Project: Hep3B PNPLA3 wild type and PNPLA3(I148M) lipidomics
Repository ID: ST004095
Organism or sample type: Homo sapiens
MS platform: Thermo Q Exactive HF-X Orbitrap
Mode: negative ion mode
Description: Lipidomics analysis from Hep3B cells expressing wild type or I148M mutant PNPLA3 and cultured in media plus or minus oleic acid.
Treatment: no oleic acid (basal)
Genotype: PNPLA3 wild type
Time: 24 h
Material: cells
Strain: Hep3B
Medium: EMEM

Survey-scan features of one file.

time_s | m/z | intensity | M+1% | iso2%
710 | 1581.180 | 3.7e5 | 69 | 45
710 | 1575.136 | 2.7e5 | 63 | -
710 | 769.559 | 2.6e5 | - | -
710 | 823.550 | 1.7e5 | - | -
710 | 676.492 | 1.6e5 | - | -
710 | 758.580 | 1.5e5 | - | -
710 | 795.591 | 1.3e5 | - | -
710 | 958.535 | 1.2e5 | - | -
710 | 248.973 | 9.2e4 | - | -
710 | 828.125 | 9.1e4 | - | -
710 | 829.008 | 8.4e4 | - | -
710 | 835.572 | 8.4e4 | - | -
710 | 207.149 | 7.8e4 | - | -
710 | 1598.135 | 7.5e4 | 129 | -
710 | 965.554 | 6.3e4 | - | -
711 | 1612.152 | 1.8e5 | 100 | -
711 | 828.143 | 1.1e5 | 173 | -
711 | 926.536 | 1.0e5 | - | -
712 | 731.543 | 3.6e5 | - | -
712 | 582.511 | 2.8e5 | 44 | -
712 | 899.566 | 2.6e5 | 45 | -
712 | 1536.114 | 2.0e5 | - | -
712 | 920.564 | 1.8e5 | 68 | -
712 | 860.553 | 1.1e5 | - | -
712 | 790.967 | 9.8e4 | - | -
712 | 1050.696 | 8.1e4 | - | -
712 | 929.539 | 7.4e4 | - | -
713 | 1574.133 | 2.9e5 | - | -
713 | 920.517 | 1.1e5 | - | -
713 | 482.465 | 5.3e4 | - | -
714 | 650.498 | 1.4e5 | - | -
714 | 495.478 | 8.4e4 | - | -
714 | 837.587 | 7.8e4 | - | -
714 | 1636.152 | 7.4e4 | 93 | -
715 | 1537.114 | 1.9e5 | - | -
715 | 1600.150 | 1.6e5 | 72 | -
715 | 964.552 | 1.5e5 | - | -
715 | 1099.272 | 1.2e5 | 99 | 86
715 | 732.546 | 1.2e5 | - | -
715 | 784.125 | 1.1e5 | - | -
715 | 797.077 | 9.9e4 | - | -
715 | 787.597 | 8.5e4 | - | -
715 | 904.537 | 8.2e4 | - | -
716 | 794.572 | 2.2e5 | - | -
716 | 884.565 | 2.1e5 | - | -
716 | 214.381 | 1.6e5 | - | -
716 | 203.060 | 5.6e4 | - | -
716 | 875.564 | 3.6e5 | 50 | -
716 | 708.546 | 2.6e5 | - | -
716 | 1525.104 | 9.3e4 | - | -
716 | 239.092 | 5.4e4 | - | -
717 | 922.579 | 2.4e5 | 57 | -
717 | 439.416 | 1.8e5 | - | -
717 | 1486.084 | 1.3e5 | 75 | -
717 | 843.537 | 1.0e5 | - | -
717 | 862.597 | 1.0e5 | - | -
717 | 223.028 | 6.6e4 | - | -
718 | 849.550 | 3.7e5 | - | -
718 | 809.515 | 2.4e5 | - | -
718 | 1517.130 | 1.1e5 | - | -
718 | 1551.117 | 7.3e4 | - | -
718 | 1557.086 | 6.2e4 | - | -
718 | 1519.139 | 5.4e4 | - | -
719 | 870.482 | 7.5e4 | - | -
720 | 1506.057 | 1.7e5 | - | -
720 | 811.578 | 1.2e5 | - | -
720 | 1223.764 | 1.2e5 | - | -
720 | 937.584 | 9.9e4 | - | -
721 | 1530.053 | 3.5e5 | 67 | 86
721 | 955.553 | 3.1e5 | 52 | -
721 | 1510.086 | 2.6e5 | 70 | 72
721 | 894.482 | 2.4e5 | 55 | -
721 | 1548.105 | 2.3e5 | 83 | 62
721 | 798.531 | 2.0e5 | 43 | -
721 | 764.914 | 1.7e5 | - | -
721 | 770.719 | 1.6e5 | - | -
721 | 756.555 | 1.5e5 | 62 | -
721 | 1653.092 | 1.5e5 | 84 | 69
721 | 758.404 | 1.4e5 | - | -
721 | 878.512 | 1.2e5 | - | -
721 | 736.551 | 1.1e5 | - | -
721 | 771.736 | 6.6e4 | - | -
721 | 1468.034 | 5.7e4 | - | -
721 | 1578.064 | 5.3e4 | - | -
722 | 900.499 | 1.9e5 | 47 | -
722 | 764.132 | 1.7e5 | 147 | -
722 | 770.496 | 1.4e5 | 48 | -
722 | 1508.062 | 9.0e4 | - | -
722 | 765.136 | 8.1e4 | - | -
722 | 509.494 | 7.3e4 | - | -
722 | 297.162 | 7.0e4 | - | -
722 | 748.616 | 5.5e4 | - | -
723 | 836.583 | 1.3e5 | - | -
723 | 1538.119 | 1.0e5 | - | -
723 | 672.498 | 1.0e5 | - | -
723 | 848.486 | 9.5e4 | - | -
724 | 867.596 | 2.5e5 | - | -
725 | 453.431 | 1.9e5 | - | -
725 | 227.092 | 6.1e4 | - | -
725 | 766.147 | 5.1e4 | - | -
726 | 914.582 | 1.8e5 | - | -
726 | 249.978 | 1.4e5 | - | -
726 | 698.514 | 1.0e5 | - | -
726 | 864.500 | 9.6e4 | - | -
726 | 1478.871 | 6.4e4 | - | -
726 | 806.554 | 6.2e4 | - | -
727 | 796.512 | 2.4e5 | 59 | -
727 | 481.332 | 1.7e5 | 45 | -
727 | 926.535 | 8.3e4 | - | -
727 | 844.533 | 8.0e4 | - | -
727 | 474.286 | 7.2e4 | - | -
728 | 757.647 | 2.8e5 | 69 | -
728 | 848.545 | 1.7e5 | - | -
728 | 248.973 | 1.1e5 | - | -
728 | 454.435 | 5.9e4 | - | -
728 | 832.587 | 4.4e4 | - | -
729 | 244.985 | 1.2e5 | - | -
729 | 582.762 | 8.8e4 | - | -
729 | 586.629 | 6.8e4 | - | -
729 | 651.469 | 6.5e4 | - | -
729 | 626.536 | 5.5e4 | - | -
729 | 203.060 | 4.8e4 | - | -
729 | 555.498 | 4.6e4 | - | -
729 | 650.797 | 4.5e4 | - | -
729 | 283.192 | 4.2e4 | - | -
730 | 668.548 | 3.6e5 | 53 | -
730 | 1275.795 | 1.7e5 | 66 | -
730 | 846.528 | 1.4e5 | 50 | -
730 | 888.498 | 1.3e5 | 47 | -
730 | 583.459 | 8.3e4 | - | -
730 | 578.435 | 6.5e4 | - | -
730 | 621.521 | 6.1e4 | - | -
730 | 839.616 | 5.7e4 | - | -
731 | 696.488 | 2.7e5 | 55 | -
731 | 934.648 | 1.7e5 | 61 | -
731 | 473.283 | 1.7e5 | - | -
731 | 582.247 | 1.2e5 | - | -
731 | 743.595 | 1.0e5 | - | -
731 | 485.000 | 9.8e4 | - | -
731 | 882.482 | 9.3e4 | 55 | -
731 | 1290.033 | 7.1e4 | - | -
731 | 608.507 | 6.9e4 | - | -
731 | 1498.081 | 6.7e4 | - | -
731 | 914.517 | 6.0e4 | - | -
731 | 650.188 | 5.5e4 | - | -
731 | 956.485 | 5.3e4 | - | -
731 | 933.580 | 4.5e4 | - | -
732 | 212.979 | 2.8e5 | - | -
732 | 214.375 | 1.4e5 | - | -
732 | 236.105 | 8.3e4 | - | -
732 | 715.612 | 7.9e4 | - | -
732 | 840.617 | 5.7e4 | - | -
732 | 523.510 | 5.1e4 | - | -
732 | 236.930 | 5.0e4 | - | -
733 | 735.520 | 2.6e5 | - | -
733 | 242.943 | 1.9e5 | - | -
733 | 788.590 | 1.4e5 | 61 | -
733 | 297.153 | 7.4e4 | - | -
733 | 720.590 | 5.1e4 | - | -
733 | 742.585 | 4.9e4 | - | -
734 | 762.600 | 2.1e5 | - | -
734 | 1122.715 | 1.8e5 | 65 | -
734 | 570.510 | 1.6e5 | 38 | -
734 | 737.678 | 7.4e4 | - | -
734 | 738.682 | 5.7e4 | - | -
734 | 744.598 | 4.7e4 | - | -
734 | 215.129 | 4.3e4 | - | -
735 | 214.135 | 1.3e5 | - | -
735 | 638.498 | 8.1e4 | - | -
735 | 795.586 | 6.6e4 | - | -
735 | 207.088 | 5.7e4 | - | -
735 | 242.995 | 5.0e4 | - | -
735 | 511.473 | 4.1e4 | - | -
736 | 876.570 | 1.6e5 | 32 | -
736 | 896.499 | 1.5e5 | 41 | 19
736 | 859.590 | 1.1e5 | 75 | 41
736 | 930.624 | 8.0e4 | 85 | -
736 | 850.500 | 5.1e4 | - | -
736 | 468.450 | 4.9e4 | - | -
736 | 812.117 | 4.5e4 | - | -
736 | 794.633 | 3.4e5 | 29 | -
736 | 815.605 | 2.6e5 | - | -
736 | 777.635 | 2.4e5 | - | -
736 | 880.533 | 2.0e5 | 45 | -
736 | 763.603 | 1.7e5 | - | -
736 | 970.502 | 8.5e4 | 60 | -
736 | 742.632 | 7.8e4 | - | -
736 | 596.526 | 6.1e4 | - | -
737 | 902.515 | 1.9e5 | 52 | -
737 | 964.485 | 7.6e4 | - | -
737 | 664.514 | 4.5e4 | - | -
737 | 1038.489 | 4.3e4 | - | -
737 | 232.931 | 4.2e4 | - | -
737 | 952.551 | 4.1e4 | - | -
737 | 1410.850 | 4.1e4 | 103 | -
738 | 329.033 | 8.1e4 | - | -
738 | 280.983 | 6.1e4 | - | -
738 | 407.169 | 6.1e4 | - | -
738 | 212.911 | 5.1e4 | - | -
738 | 228.906 | 4.9e4 | - | -
